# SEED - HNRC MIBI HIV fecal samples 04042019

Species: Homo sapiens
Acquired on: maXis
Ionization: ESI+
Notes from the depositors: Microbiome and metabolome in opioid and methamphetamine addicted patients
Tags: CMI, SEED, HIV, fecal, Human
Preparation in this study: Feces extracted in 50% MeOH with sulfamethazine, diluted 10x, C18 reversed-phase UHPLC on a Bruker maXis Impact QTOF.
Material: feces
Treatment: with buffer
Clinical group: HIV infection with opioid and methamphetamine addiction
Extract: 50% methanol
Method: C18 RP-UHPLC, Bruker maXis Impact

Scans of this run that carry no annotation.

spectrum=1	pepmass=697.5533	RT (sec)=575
# m/z	Relative %
121.102	5
147.119	8
149.135	5
158.085	15
187.153	6
201.167	15
215.184	18
216.187	5
229.164	6
229.199	6
243.182	5
243.218	6
318.212	7
321.264	14
339.277	32
340.281	8
412.293	5
414.309	100
415.313	40
694.522	8
695.529	7
697.554	38

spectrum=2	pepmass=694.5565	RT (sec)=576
# m/z	Relative %
147.118	6
149.136	9
158.083	13
161.136	6
163.152	4
175.153	6
201.168	10
215.185	15
229.163	8
229.200	8
238.150	4
243.215	5
252.165	4
268.305	7
318.213	5
321.264	17
322.267	4
339.275	37
340.281	11
357.285	4
414.310	100
415.312	25

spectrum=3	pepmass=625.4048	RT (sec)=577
# m/z	Relative %
227.205	4
290.935	1
331.963	1
393.980	3
413.988	2
415.979	2
455.998	2
476.003	4
478.001	4
479.000	1
540.016	12
541.021	2
558.027	4
622.041	100
623.044	25
625.405	30

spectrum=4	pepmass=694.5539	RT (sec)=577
# m/z	Relative %
107.087	5
147.118	6
149.137	5
158.084	6
159.121	6
161.135	6
173.136	4
189.167	5
201.169	14
215.183	15
229.164	10
231.180	4
243.177	5
243.214	5
268.304	5
318.213	9
321.262	22
339.274	29
340.287	7
414.308	100
415.313	23
416.321	5

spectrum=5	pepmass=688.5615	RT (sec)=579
# m/z	Relative %
121.105	8
147.120	8
149.136	7
161.135	12
175.151	7
203.148	9
203.186	10
215.184	23
229.163	9
229.200	7
243.218	11
304.200	10
321.265	18
339.272	33
340.279	6
355.267	13
414.310	100
415.311	34
416.313	10
685.457	10
685.509	8
686.502	7

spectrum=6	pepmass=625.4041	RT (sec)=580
# m/z	Relative %
289.951	1
331.959	3
351.967	2
393.978	3
413.986	2
415.979	2
455.996	3
457.992	1
476.004	3
478.000	6
540.017	14
541.022	3
558.028	5
622.040	100
623.044	27
625.403	29

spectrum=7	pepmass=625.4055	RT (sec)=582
# m/z	Relative %
269.943	1
331.961	2
351.968	1
393.980	3
413.988	2
415.983	2
455.996	2
476.004	3
478.000	5
540.017	14
541.019	2
558.027	3
559.026	1
622.041	100
623.043	26
625.405	30

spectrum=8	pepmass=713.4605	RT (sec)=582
# m/z	Relative %
135.119	4
158.085	3
159.120	4
161.137	4
177.130	3
201.169	5
211.152	4
215.184	6
229.163	5
306.213	3
318.212	2
321.264	5
323.278	4
339.276	19
340.279	5
341.288	5
414.309	50
415.312	15
416.323	13
417.325	4
710.549	3
713.458	100

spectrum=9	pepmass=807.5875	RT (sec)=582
# m/z	Relative %
216.931	4
221.157	2
254.287	3
803.926	3
805.571	18
807.588	100

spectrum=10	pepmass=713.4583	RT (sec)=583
# m/z	Relative %
149.138	3
158.085	3
161.136	3
172.101	3
177.169	3
201.168	2
215.186	3
252.168	3
297.269	3
321.267	7
323.281	9
339.276	14
340.282	3
341.290	6
414.310	30
415.311	7
416.325	16
417.326	3
428.282	2
538.528	3
710.533	3
713.459	100

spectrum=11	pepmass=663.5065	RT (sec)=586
# m/z	Relative %
89.060	2
128.032	2
133.088	3
233.194	2
277.221	2
334.244	3
414.310	2
421.278	10
422.280	3
429.342	3
435.296	5
576.474	12
577.469	5
619.448	1
623.471	1
625.414	1
627.449	1
645.489	3
646.509	2
663.504	100

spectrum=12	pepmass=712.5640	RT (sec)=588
# m/z	Relative %
135.120	5
149.135	4
158.084	12
161.135	5
201.169	7
203.147	4
211.152	6
215.184	10
229.165	7
243.178	5
252.165	5
304.197	5
321.263	13
322.269	5
339.275	29
340.277	10
414.309	100
415.312	29
416.314	5
454.303	17
455.306	7
710.549	25

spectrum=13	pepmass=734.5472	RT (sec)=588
# m/z	Relative %
233.201	1
268.305	1
304.270	1
310.330	2
311.332	1
414.310	2
415.310	1
429.344	1
454.304	9
455.307	3
476.286	5
477.286	1
553.411	1
659.516	3
660.514	1
669.428	2
716.547	2
732.532	6
734.547	100

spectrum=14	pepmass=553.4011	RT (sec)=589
# m/z	Relative %
263.203	7
312.180	3
313.187	100
314.191	18
315.187	6
478.505	1
550.638	6
551.644	3
553.401	49

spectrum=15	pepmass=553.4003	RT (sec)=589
# m/z	Relative %
263.203	6
312.180	2
313.187	100
314.190	19
315.186	5
550.638	3
551.641	1
553.400	49

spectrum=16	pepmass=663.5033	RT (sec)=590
# m/z	Relative %
128.034	4
133.089	1
264.273	1
277.223	1
334.245	2
335.239	1
359.277	1
403.267	1
414.308	1
421.275	13
422.281	3
435.291	2
558.459	1
576.473	12
577.473	3
578.487	1
601.510	1
602.504	1
645.485	4
646.497	2
647.445	1
663.505	100

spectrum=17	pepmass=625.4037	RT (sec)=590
# m/z	Relative %
331.962	2
393.977	3
413.986	1
415.981	2
455.996	2
476.006	2
477.999	4
540.017	12
541.016	2
558.028	4
622.041	100
623.044	26
625.405	34

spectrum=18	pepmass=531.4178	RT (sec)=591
# m/z	Relative %
71.089	3
73.031	12
77.009	4
85.103	8
99.117	4
105.003	100
106.006	3
107.000	4
111.119	4
123.013	3
133.088	3
159.015	4
165.090	2
169.199	3
177.024	5
184.891	2
233.196	3
273.195	3
277.221	3
345.216	11
346.220	3
403.237	3

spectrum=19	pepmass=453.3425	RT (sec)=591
# m/z	Relative %
170.094	2
187.040	100
188.044	12
189.045	2
450.299	33
451.299	9
453.342	7

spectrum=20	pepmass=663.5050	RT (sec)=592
# m/z	Relative %
89.062	2
121.067	2
128.035	3
161.132	2
233.194	2
264.277	2
277.220	3
334.241	3
403.275	2
414.308	3
421.272	12
422.278	2
460.318	2
558.459	3
576.471	12
577.475	5
625.424	3
645.498	4
646.496	2
647.437	2
660.467	4
663.504	100

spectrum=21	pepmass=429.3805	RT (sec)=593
# m/z	Relative %
109.104	5
123.122	3
137.101	6
149.064	5
149.099	10
151.080	9
152.084	3
163.115	13
165.056	4
165.094	100
166.099	11
167.074	27
175.116	7
177.094	11
184.894	4
189.095	5
191.111	9
193.090	4
205.125	16
217.125	4
427.315	4
429.379	7

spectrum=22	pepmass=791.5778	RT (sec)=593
# m/z	Relative %
255.236	1
256.240	2
257.244	1
277.224	1
361.242	2
362.245	1
453.348	1
458.286	1
569.394	5
570.397	2
625.412	1
625.502	1
730.513	3
731.516	1
738.519	1
787.627	1
788.607	1
789.624	1
791.579	100

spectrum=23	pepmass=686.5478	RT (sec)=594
# m/z	Relative %
145.104	18
147.120	7
149.136	13
159.121	6
199.151	10
201.166	7
209.140	5
215.184	10
227.147	15
227.185	5
245.159	17
309.264	100
310.268	28
319.248	14
337.259	57
338.263	19
355.270	87
356.273	22
412.292	22
413.297	6
430.304	44
431.307	13

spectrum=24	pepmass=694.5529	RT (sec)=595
# m/z	Relative %
135.119	7
147.120	11
149.136	9
158.085	13
161.135	17
163.116	7
175.151	18
189.167	8
201.168	21
211.152	7
215.185	13
229.162	6
238.149	6
252.166	7
257.192	7
321.263	36
322.266	12
334.243	9
339.275	49
340.279	13
414.308	100
415.312	28

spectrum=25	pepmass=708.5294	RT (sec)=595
# m/z	Relative %
309.264	1
337.260	1
355.268	1
430.305	1
452.285	1
453.289	1
569.395	1
633.505	1
708.531	100

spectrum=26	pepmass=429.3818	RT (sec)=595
# m/z	Relative %
119.088	5
139.076	7
149.102	10
163.116	6
165.095	100
166.099	9
167.077	7
175.115	6
177.094	20
191.109	18
201.130	7
205.125	6
207.106	6
275.211	5
289.219	5
427.311	23
429.388	9

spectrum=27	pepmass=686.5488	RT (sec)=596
# m/z	Relative %
145.104	21
147.120	9
149.136	16
161.136	7
199.152	13
201.169	8
213.169	6
215.184	13
227.148	17
227.183	7
245.159	25
309.264	100
310.267	29
319.248	16
337.260	62
338.263	18
355.270	94
356.274	24
412.292	18
413.299	7
430.303	49
431.307	13

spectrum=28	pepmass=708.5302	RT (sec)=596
# m/z	Relative %
145.105	1
227.148	1
245.160	1
309.264	4
310.268	1
319.255	1
337.259	2
355.270	5
356.273	1
412.290	1
430.303	3
452.287	2
453.284	1
633.498	1
708.530	100

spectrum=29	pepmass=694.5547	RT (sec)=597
# m/z	Relative %
135.119	11
147.120	10
149.134	10
158.085	14
159.118	7
161.136	13
163.115	7
175.152	16
185.138	6
201.167	22
211.152	7
213.169	7
215.186	6
227.184	6
238.147	7
252.165	9
321.265	33
322.264	9
339.276	54
340.277	11
414.307	100
415.311	27

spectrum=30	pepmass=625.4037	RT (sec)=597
# m/z	Relative %
331.960	2
351.967	2
393.979	3
413.983	2
415.980	1
455.995	3
476.001	2
478.000	5
540.016	14
541.021	3
558.029	4
622.040	100
623.044	26
625.404	46

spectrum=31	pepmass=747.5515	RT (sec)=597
# m/z	Relative %
216.928	1
255.241	1
317.220	1
319.232	2
578.515	1
669.430	2
745.506	2
747.551	100

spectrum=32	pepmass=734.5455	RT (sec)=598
# m/z	Relative %
80.950	2
187.037	1
419.265	2
452.276	1
454.293	2
458.276	5
459.271	2
476.287	3
669.432	2
675.501	1
676.500	1
697.492	4
698.500	3
718.559	2
731.455	2
731.517	19
732.526	27
734.548	100

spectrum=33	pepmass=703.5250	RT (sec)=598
# m/z	Relative %
223.072	1
233.192	1
256.239	1
341.029	1
355.076	2
371.109	1
414.303	2
427.260	1
452.289	1
625.414	1
645.466	1
648.435	1
670.499	1
671.503	1
700.509	2
701.441	1
701.505	1
701.777	1
703.524	100

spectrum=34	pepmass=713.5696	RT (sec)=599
# m/z	Relative %
145.104	3
149.133	3
227.144	3
245.156	5
309.265	19
310.265	5
319.249	3
337.257	12
338.263	5
355.270	26
356.273	4
412.296	7
430.304	14
431.307	5
436.290	12
437.298	3
692.540	25
693.544	9
694.543	4
709.538	3
710.544	100
711.546	53

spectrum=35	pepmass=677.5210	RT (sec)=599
# m/z	Relative %
128.035	3
147.121	1
255.238	1
339.275	1
348.258	3
373.292	1
414.311	2
417.273	1
435.291	11
436.301	3
572.477	1
590.485	10
591.495	6
592.489	1
615.517	1
645.464	1
659.462	1
659.512	3
660.512	1
674.504	1
675.502	1
677.520	100

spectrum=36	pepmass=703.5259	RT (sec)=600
# m/z	Relative %
196.871	1
216.928	1
223.072	1
256.243	1
281.054	1
285.012	1
299.067	1
309.266	1
321.263	1
355.074	2
356.085	1
371.107	1
414.309	2
427.265	2
670.492	3
671.505	1
700.506	6
701.508	1
703.525	100

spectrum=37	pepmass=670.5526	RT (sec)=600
# m/z	Relative %
121.104	5
135.119	9
147.120	6
149.135	4
158.084	17
163.153	5
175.153	5
201.168	13
215.182	18
229.164	4
229.198	6
231.180	4
243.181	8
243.216	5
306.211	5
318.214	5
321.264	13
339.275	36
340.282	9
414.308	100
415.310	34
416.317	4

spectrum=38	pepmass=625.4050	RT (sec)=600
# m/z	Relative %
289.950	1
331.961	2
393.977	3
413.985	2
415.981	2
455.995	2
476.005	3
477.998	5
540.015	12
541.020	3
558.029	4
622.040	100
623.041	25
625.404	42

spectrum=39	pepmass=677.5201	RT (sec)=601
# m/z	Relative %
110.023	1
128.035	4
211.042	1
229.198	1
348.262	3
414.303	1
417.285	2
435.291	12
436.297	4
437.299	1
438.296	1
544.481	1
572.475	1
590.487	12
591.489	5
592.491	2
615.523	1
659.517	3
660.516	1
675.538	1
677.520	100

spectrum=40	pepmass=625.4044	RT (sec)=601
# m/z	Relative %
269.942	1
289.949	1
331.960	2
393.978	3
413.986	2
415.977	2
455.997	3
476.003	3
477.999	6
540.015	13
541.016	2
558.027	4
559.031	1
622.040	100
623.044	24
625.404	50

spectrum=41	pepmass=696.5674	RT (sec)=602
# m/z	Relative %
109.105	6
147.118	8
149.135	7
158.086	16
159.119	7
161.134	10
175.152	9
177.132	9
201.167	27
215.182	9
229.164	8
243.214	9
266.177	6
321.263	22
322.265	7
339.277	50
340.276	18
414.308	100
415.309	35
419.260	13
427.263	8
669.492	20

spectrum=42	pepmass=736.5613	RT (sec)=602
# m/z	Relative %
216.927	2
397.276	3
419.262	21
420.264	6
436.291	10
453.289	2
454.305	4
458.264	5
659.519	2
669.421	5
670.442	4
677.521	6
678.522	6
697.489	4
699.500	14
700.511	11
715.512	3
718.550	15
719.558	5
733.535	7
734.545	100
736.562	83

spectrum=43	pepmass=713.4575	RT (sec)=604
# m/z	Relative %
159.120	1
237.084	1
245.156	1
309.264	1
337.173	1
337.263	2
339.164	1
355.089	1
355.268	2
412.285	1
414.308	1
415.317	1
430.301	2
497.286	6
498.290	1
537.343	1
692.533	3
710.478	1
710.543	13
711.550	6
713.457	100

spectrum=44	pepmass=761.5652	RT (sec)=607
# m/z	Relative %
80.951	3
216.926	4
419.263	5
699.503	7
700.503	4
701.518	9
702.485	6
723.502	26
724.513	12
725.509	5
757.478	14
758.489	88
759.491	26
761.570	100

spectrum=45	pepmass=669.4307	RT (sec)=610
# m/z	Relative %
135.119	1
147.121	1
149.134	1
158.084	2
161.136	2
175.153	2
177.133	1
185.137	2
189.169	1
201.166	7
203.187	1
211.150	1
212.133	1
215.184	3
229.164	1
252.164	1
321.266	3
339.276	6
340.274	1
414.308	13
415.310	6
669.431	100

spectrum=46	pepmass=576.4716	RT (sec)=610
# m/z	Relative %
89.062	8
121.069	3
133.087	7
177.116	6
209.121	3
233.195	11
277.223	10
321.247	3
334.242	6
559.400	3
573.448	11
576.471	100

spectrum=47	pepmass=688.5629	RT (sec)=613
# m/z	Relative %
147.119	4
149.136	3
158.085	9
161.136	4
201.167	5
211.151	6
215.185	10
225.170	4
229.162	9
229.200	6
243.179	4
252.163	4
257.195	4
304.197	4
306.214	4
321.264	15
322.267	3
339.275	34
340.278	10
414.307	100
415.311	31
416.315	4

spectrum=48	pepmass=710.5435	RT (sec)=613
# m/z	Relative %
158.085	1
161.138	1
201.167	1
215.182	2
229.166	1
229.202	1
243.179	1
277.221	1
304.198	1
321.262	2
339.276	5
414.309	11
415.312	2
436.294	1
454.304	3
455.309	1
635.515	3
636.516	1
692.536	2
693.535	1
708.183	1
710.545	100

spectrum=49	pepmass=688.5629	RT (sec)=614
# m/z	Relative %
135.118	5
147.120	6
149.137	5
158.085	8
161.135	8
175.150	5
201.166	8
211.152	6
215.184	16
225.167	5
229.163	8
243.179	9
257.196	5
304.195	7
318.214	5
321.263	17
322.266	5
339.275	41
340.276	11
414.309	100
415.310	35
685.456	5

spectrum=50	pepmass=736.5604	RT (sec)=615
# m/z	Relative %
436.294	1
454.303	7
455.294	1
477.287	4
661.526	3
669.432	2
670.427	2
732.523	3
733.528	23
734.535	7
736.560	100

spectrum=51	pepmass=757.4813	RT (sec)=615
# m/z	Relative %
417.237	1
476.279	3
592.532	1
647.463	1
757.483	100

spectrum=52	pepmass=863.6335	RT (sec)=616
# m/z	Relative %
133.090	1
177.114	1
277.219	1
283.268	3
284.274	2
285.278	1
801.519	1
859.643	3
860.646	5
861.675	1
863.635	100

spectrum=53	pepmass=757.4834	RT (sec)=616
# m/z	Relative %
417.242	1
476.287	7
477.289	1
700.503	1
754.540	1
755.590	2
757.482	100

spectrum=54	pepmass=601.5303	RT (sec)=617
# m/z	Relative %
226.953	5
319.269	4
598.349	5
598.455	8
599.452	6
601.530	100

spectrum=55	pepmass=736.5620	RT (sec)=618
# m/z	Relative %
80.951	1
253.259	1
417.240	2
436.939	1
454.300	8
458.263	1
661.515	2
669.439	4
670.426	3
677.531	3
678.528	1
699.509	7
700.510	5
701.526	2
718.571	1
733.532	5
734.092	1
734.536	2
736.561	100

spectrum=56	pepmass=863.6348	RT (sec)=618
# m/z	Relative %
133.088	2
233.193	4
277.220	3
283.267	5
310.323	3
692.540	4
693.527	4
694.527	3
740.530	3
800.441	2
859.632	2
860.647	7
861.518	4
861.665	3
863.636	100

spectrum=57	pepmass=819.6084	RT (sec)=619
# m/z	Relative %
233.195	1
277.223	1
283.268	2
284.273	2
677.527	1
699.505	1
700.505	1
758.543	1
759.544	1
815.614	1
816.615	6
817.626	2
819.609	100

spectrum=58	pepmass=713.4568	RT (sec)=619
# m/z	Relative %
163.152	1
201.166	1
225.168	1
257.194	1
321.262	2
339.274	3
340.280	1
355.072	1
414.270	1
414.308	6
415.308	1
458.272	19
459.278	4
673.490	1
683.505	1
710.481	1
710.547	3
711.474	1
711.554	2
713.457	100

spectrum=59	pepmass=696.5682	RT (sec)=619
# m/z	Relative %
135.119	9
147.118	7
149.134	8
158.083	11
161.136	14
175.152	17
177.131	10
185.135	7
189.167	9
201.168	19
215.185	13
252.163	7
257.194	7
264.161	7
278.180	7
321.263	29
322.268	8
339.275	44
340.279	15
414.306	100
415.310	44
419.264	10

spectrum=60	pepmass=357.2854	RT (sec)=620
# m/z	Relative %
95.088	25
105.072	37
107.088	66
109.103	73
119.089	29
133.104	26
145.103	20
147.117	23
157.103	30
159.123	21
163.149	30
175.150	20
177.130	22
201.163	28
211.154	22
215.183	50
221.155	27
229.199	20
261.189	19
355.288	26
357.288	100
